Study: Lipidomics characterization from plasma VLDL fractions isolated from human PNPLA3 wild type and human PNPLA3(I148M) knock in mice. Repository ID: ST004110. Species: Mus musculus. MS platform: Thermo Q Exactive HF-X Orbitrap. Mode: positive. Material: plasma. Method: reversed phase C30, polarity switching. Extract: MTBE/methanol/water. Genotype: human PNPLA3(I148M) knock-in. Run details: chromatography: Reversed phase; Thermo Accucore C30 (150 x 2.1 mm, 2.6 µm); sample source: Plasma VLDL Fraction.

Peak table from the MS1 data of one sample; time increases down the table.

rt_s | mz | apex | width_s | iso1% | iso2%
63 | 221.1394 | 2.7e5 | 13 | - | -
63 | 459.3293 | 2.7e5 | 4 | - | -
63 | 473.3452 | 2.6e5 | 4 | - | -
63 | 331.1726 | 2.6e5 | 4 | - | -
63 | 349.1834 | 2.5e5 | 5 | - | -
63 | 223.1184 | 2.3e5 | 10 | - | -
63 | 214.1299 | 2.2e5 | 5 | - | -
63 | 432.2805 | 2.1e5 | 11 | - | -
63 | 266.2228 | 2.0e5 | 4 | - | -
63 | 413.3240 | 2.0e5 | 7 | - | -
63 | 277.2384 | 1.9e5 | 4 | - | -
63 | 254.1603 | 1.7e5 | 10 | - | -
63 | 517.3716 | 1.7e5 | 4 | - | -
63 | 237.1341 | 1.7e5 | 5 | - | -
63 | 542.4269 | 1.6e5 | 11 | - | -
63 | 317.1569 | 1.6e5 | 9 | - | -
63 | 319.1730 | 1.6e5 | 8 | - | -
63 | 501.3766 | 1.6e5 | 5 | - | -
63 | 619.4396 | 1.6e5 | 6 | - | -
63 | 476.3069 | 1.5e5 | 19 | - | -
63 | 520.3330 | 1.5e5 | 11 | - | -
63 | 561.3981 | 1.5e5 | 5 | - | -
63 | 210.1602 | 1.4e5 | 3 | - | -
63 | 244.1404 | 1.4e5 | 5 | - | -
64 | 352.3209 | 5.5e5 | 4 | - | -
64 | 454.3741 | 4.6e5 | 6 | 26 | -
64 | 336.3258 | 3.5e5 | 4 | - | -
64 | 215.0891 | 3.1e5 | 10 | - | -
64 | 498.4006 | 3.1e5 | 4 | - | -
64 | 354.3367 | 2.9e5 | 4 | - | -
64 | 200.0894 | 2.4e5 | 5 | - | -
64 | 723.6015 | 2.1e5 | 4 | - | -
64 | 203.1390 | 2.1e5 | 12 | - | -
64 | 374.3030 | 2.0e5 | 4 | - | -
64 | 240.1447 | 1.7e5 | 16 | - | -
64 | 298.2741 | 1.7e5 | 4 | - | -
64 | 376.3188 | 1.7e5 | 15 | - | -
64 | 268.1097 | 1.4e5 | 18 | - | -
64 | 215.0793 | 1.4e5 | 10 | - | -
64 | 289.1621 | 1.4e5 | 17 | - | -
65 | 213.1097 | 5.5e5 | 13 | - | -
65 | 231.1200 | 5.4e5 | 10 | - | -
65 | 201.1098 | 4.0e5 | 8 | - | -
65 | 275.1463 | 2.9e5 | 10 | - | -
65 | 257.0996 | 2.8e5 | 6 | - | -
65 | 245.1356 | 2.4e5 | 12 | - | -
65 | 296.1706 | 2.3e5 | 11 | - | -
65 | 425.2874 | 2.0e5 | 20 | - | -
65 | 235.0941 | 1.7e5 | 10 | - | -
65 | 230.1391 | 1.5e5 | 15 | - | -
65 | 201.0927 | 1.5e5 | 5 | - | -
65 | 243.1204 | 7.8e5 | 8 | - | -
65 | 229.1048 | 3.2e5 | 7 | - | -
65 | 209.1011 | 3.2e5 | 10 | - | -
65 | 259.1516 | 2.2e5 | 11 | - | -
65 | 252.1444 | 1.7e5 | 16 | - | -
65 | 267.1202 | 1.5e5 | 12 | - | -
66 | 251.1254 | 2.4e5 | 13 | - | -
66 | 271.1153 | 1.9e5 | 11 | - | -
66 | 241.1047 | 1.6e5 | 7 | - | -
66 | 246.1853 | 1.5e5 | 11 | - | -
67 | 265.1411 | 2.6e5 | 12 | - | -
67 | 240.1806 | 2.6e5 | 17 | - | -
67 | 260.2011 | 2.3e5 | 14 | - | -
67 | 255.1202 | 2.1e5 | 9 | - | -
67 | 301.1623 | 1.9e5 | 15 | - | -
67 | 258.1699 | 1.5e5 | 13 | - | -
67 | 212.1644 | 1.5e5 | 13 | - | -
68 | 285.1308 | 5.6e5 | 11 | - | -
68 | 331.2086 | 3.5e5 | 9 | - | -
68 | 283.1519 | 2.6e5 | 13 | - | -
68 | 329.1570 | 2.0e5 | 10 | - | -
68 | 313.1620 | 2.0e5 | 14 | - | -
68 | 329.1934 | 1.9e5 | 16 | - | -
68 | 297.1673 | 1.9e5 | 14 | - | -
68 | 238.1652 | 1.7e5 | 11 | - | -
68 | 234.1853 | 1.6e5 | 12 | - | -
68 | 250.1654 | 1.5e5 | 13 | - | -
68 | 224.1495 | 1.5e5 | 12 | - | -
69 | 315.1778 | 7.8e5 | 10 | 12 | -
69 | 226.1802 | 5.6e5 | 13 | - | -
69 | 203.0915 | 4.2e5 | 10 | - | -
69 | 269.1360 | 4.0e5 | 12 | - | -
69 | 216.1959 | 3.9e5 | 12 | - | -
69 | 230.1752 | 3.0e5 | 12 | - | -
69 | 340.1365 | 2.6e5 | 9 | - | -
69 | 210.1700 | 2.3e5 | 12 | - | -
69 | 325.1621 | 2.2e5 | 14 | - | -
69 | 259.0941 | 2.1e5 | 20 | - | -
69 | 309.2271 | 2.1e5 | 10 | - | -
69 | 253.1410 | 1.9e5 | 16 | - | -
69 | 268.2119 | 1.8e5 | 10 | - | -
69 | 244.1545 | 1.5e5 | 14 | - | -
69 | 246.1700 | 1.4e5 | 15 | - | -
70 | 280.1762 | 2.6e5 | 11 | - | -
70 | 225.1486 | 2.3e5 | 10 | - | -
70 | 222.1471 | 1.6e5 | 10 | - | -
71 | 310.2224 | 5.0e5 | 10 | - | -
71 | 346.2526 | 4.6e5 | 10 | 36 | -
71 | 267.1573 | 2.3e5 | 14 | - | -
71 | 309.1671 | 2.1e5 | 14 | - | -
71 | 287.1828 | 1.9e5 | 10 | - | -
72 | 244.1908 | 6.1e5 | 11 | 18 | -
72 | 293.1958 | 3.7e5 | 11 | - | -
72 | 232.1544 | 3.7e5 | 12 | - | -
72 | 252.2169 | 3.4e5 | 11 | - | -
72 | 318.1909 | 2.6e5 | 11 | - | -
72 | 280.2121 | 2.5e5 | 13 | - | -
72 | 285.1672 | 2.5e5 | 16 | - | -
72 | 269.1725 | 2.3e5 | 17 | - | -
72 | 281.1731 | 2.0e5 | 12 | - | -
72 | 236.1627 | 1.9e5 | 9 | - | -
72 | 228.1384 | 1.8e5 | 11 | - | -
72 | 227.1643 | 1.8e5 | 10 | - | -
72 | 266.1964 | 1.7e5 | 13 | - | -
72 | 336.2017 | 1.7e5 | 11 | - | -
72 | 279.1574 | 1.7e5 | 14 | - | -
72 | 350.1810 | 1.6e5 | 8 | - | -
72 | 260.1857 | 1.6e5 | 14 | - | -
72 | 223.1695 | 1.4e5 | 12 | - | -
73 | 365.1922 | 4.4e5 | 11 | - | -
73 | 315.0838 | 4.0e5 | 10 | - | -
73 | 247.1541 | 3.9e5 | 10 | - | -
73 | 214.1802 | 3.7e5 | 11 | - | -
73 | 243.1566 | 2.7e5 | 12 | - | -
73 | 266.1728 | 2.5e5 | 11 | - | -
73 | 293.1724 | 1.9e5 | 13 | - | -
73 | 258.2065 | 1.7e5 | 16 | - | -
73 | 302.1960 | 1.7e5 | 14 | - | -
73 | 256.1542 | 1.7e5 | 14 | - | -
73 | 309.1307 | 1.6e5 | 19 | - | -
73 | 308.2066 | 1.6e5 | 13 | - | -
73 | 257.2587 | 1.5e5 | 9 | - | -
73 | 326.2537 | 1.5e5 | 11 | - | -
73 | 272.1855 | 1.5e5 | 14 | - | -
73 | 221.1751 | 1.5e5 | 12 | - | -
73 | 286.2376 | 1.4e5 | 13 | - | -
74 | 239.1278 | 5.7e5 | 12 | - | -
74 | 264.1806 | 3.9e5 | 10 | - | -
74 | 321.1664 | 1.8e5 | 11 | - | -
74 | 304.1754 | 1.7e5 | 9 | - | -
74 | 257.1722 | 1.7e5 | 16 | - | -
74 | 278.1537 | 1.7e5 | 9 | - | -
74 | 251.1641 | 1.6e5 | 14 | - | -
74 | 265.2012 | 1.6e5 | 11 | - | -
74 | 466.1757 | 1.6e5 | 7 | - | -
74 | 296.2432 | 1.6e5 | 8 | - | -
74 | 293.1088 | 2.3e5 | 9 | - | -
74 | 272.2220 | 1.5e5 | 15 | - | -
74 | 235.1906 | 1.5e5 | 10 | - | -
75 | 250.1778 | 6.6e5 | 12 | - | -
75 | 255.1954 | 1.4e5 | 17 | - | -
76 | 357.9562 | 6.8e5 | 10 | 14 | 70
78 | 436.3170 | 2.0e5 | 11 | - | -
78 | 306.2904 | 1.8e5 | 13 | - | -
78 | 310.2355 | 1.7e5 | 10 | - | -
79 | 376.2593 | 4.1e5 | 11 | 25 | -
79 | 340.2116 | 2.0e5 | 13 | - | -
79 | 312.1801 | 1.8e5 | 16 | - | -
80 | 393.2860 | 6.0e5 | 11 | 25 | -
80 | 230.1905 | 4.8e5 | 7 | 18 | -
80 | 277.1430 | 4.4e5 | 13 | 20 | -
80 | 295.1533 | 3.2e5 | 12 | - | -
80 | 421.3176 | 1.8e5 | 11 | - | -
81 | 338.2537 | 4.1e5 | 11 | - | -
82 | 294.2276 | 4.6e5 | 10 | - | -
82 | 277.2011 | 1.8e5 | 9 | - | -
82 | 343.2092 | 1.8e5 | 12 | - | -
83 | 249.2061 | 7.2e5 | 7 | 17 | -
83 | 271.1879 | 5.2e5 | 7 | - | -
83 | 266.2326 | 4.2e5 | 7 | - | -
84 | 315.1219 | 7.1e5 | 12 | 22 | -
84 | 333.1527 | 2.9e5 | 10 | - | -
84 | 353.0785 | 1.5e5 | 9 | - | -
87 | 209.1537 | 2.3e5 | 10 | - | -
87 | 260.2011 | 1.5e5 | 8 | - | -
88 | 288.2897 | 6.9e5 | 15 | 19 | -
88 | 343.2955 | 6.3e5 | 8 | 25 | -
88 | 240.2322 | 1.9e5 | 8 | - | -
88 | 298.2376 | 1.7e5 | 10 | - | -
89 | 313.3213 | 2.1e5 | 11 | - | -
89 | 307.2481 | 1.5e5 | 9 | - | -
90 | 272.2584 | 6.4e5 | 10 | 18 | -
90 | 263.2006 | 2.0e5 | 9 | - | -
90 | 242.2843 | 1.6e5 | 8 | - | -
90 | 243.0840 | 1.4e5 | 7 | - | -
91 | 250.1592 | 4.0e5 | 6 | - | -
92 | 214.2530 | 2.1e5 | 10 | - | -
94 | 230.2480 | 7.5e5 | 13 | 17 | -
95 | 208.0395 | 6.3e5 | 89 | - | -
95 | 261.0660 | 5.5e5 | 4 | - | -
95 | 261.1308 | 5.0e5 | 4 | - | -
95 | 228.0077 | 3.9e5 | 4 | - | -
95 | 256.0868 | 3.7e5 | 4 | - | -
95 | 379.0140 | 3.5e5 | 6 | - | -
95 | 701.6198 | 3.5e5 | 4 | 39 | -
95 | 443.3345 | 3.0e5 | 4 | - | -
95 | 371.2771 | 3.0e5 | 4 | - | -
95 | 305.1572 | 2.8e5 | 4 | - | -
95 | 201.0084 | 2.8e5 | 7 | - | -
